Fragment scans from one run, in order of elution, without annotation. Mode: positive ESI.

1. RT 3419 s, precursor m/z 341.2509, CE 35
163.1562 / 56
295.1725 / 43
299.7517 / 46
305.2567 / 68
323.3431 / 999

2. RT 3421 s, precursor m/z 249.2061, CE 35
100.9431 / 75
114.9427 / 389
116.9068 / 135
173.0135 / 999
193.0993 / 70
203.1237 / 47
208.1266 / 75
231.0939 / 208

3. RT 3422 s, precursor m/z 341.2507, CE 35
120.9736 / 59
283.1789 / 56
297.3183 / 43
299.9918 / 103
305.3360 / 45
322.6753 / 95
323.3612 / 999

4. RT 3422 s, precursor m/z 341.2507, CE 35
302.0219 / 85
325.3911 / 999

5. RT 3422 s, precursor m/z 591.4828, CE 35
283.0655 / 66
309.2304 / 999
517.1086 / 56
533.3469 / 55
545.4246 / 99
548.1211 / 165
555.4278 / 105
559.8250 / 57
560.5309 / 61
563.2392 / 87
573.6252 / 298
574.3871 / 127
581.9086 / 72
584.4849 / 50

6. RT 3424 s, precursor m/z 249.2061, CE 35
114.9115 / 331
117.0026 / 91
173.0449 / 999
174.9520 / 126
193.2203 / 41
221.0701 / 43
231.0912 / 204

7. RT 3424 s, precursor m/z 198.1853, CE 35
72.0229 / 255
78.9876 / 216
80.9597 / 496
82.9504 / 855
92.9934 / 441
94.8780 / 448
96.9942 / 999
100.0372 / 243
106.9938 / 620
111.0556 / 399
114.0046 / 350
121.0181 / 498
128.0580 / 397
180.1763 / 270

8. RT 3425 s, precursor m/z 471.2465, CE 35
142.9880 / 108
176.9027 / 135
217.9701 / 724
257.2151 / 128
276.0468 / 187
283.2972 / 115
317.9541 / 95
383.6735 / 129
395.2240 / 200
412.6682 / 122
427.2487 / 150
430.2716 / 999
453.5121 / 310
456.4143 / 109

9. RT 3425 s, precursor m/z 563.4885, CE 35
214.8787 / 248
279.2427 / 305
296.3415 / 211
313.2192 / 755
351.1891 / 230
371.2974 / 210
486.3748 / 210
503.6877 / 249
517.4896 / 495
521.4951 / 325
522.3936 / 210
544.3889 / 229
545.3810 / 999
546.0266 / 305

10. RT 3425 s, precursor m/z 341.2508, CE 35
211.1645 / 41
283.1091 / 82
295.1162 / 49
300.1578 / 55
312.3782 / 91
313.3588 / 64
323.2515 / 999

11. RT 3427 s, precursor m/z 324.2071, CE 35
268.1365 / 999

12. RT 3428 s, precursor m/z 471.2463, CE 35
176.7849 / 80
218.0420 / 579
235.1501 / 57
239.0630 / 57
278.9540 / 102
290.7673 / 79
327.2720 / 129
384.8935 / 69
401.1967 / 101
430.1902 / 999
437.9167 / 46
447.7077 / 236
453.2378 / 165

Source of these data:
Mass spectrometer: LTQ-FT (Thermo Fisher Scientific)
This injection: blank or medium control
Project: LC-MS analysis of parsley
Accession: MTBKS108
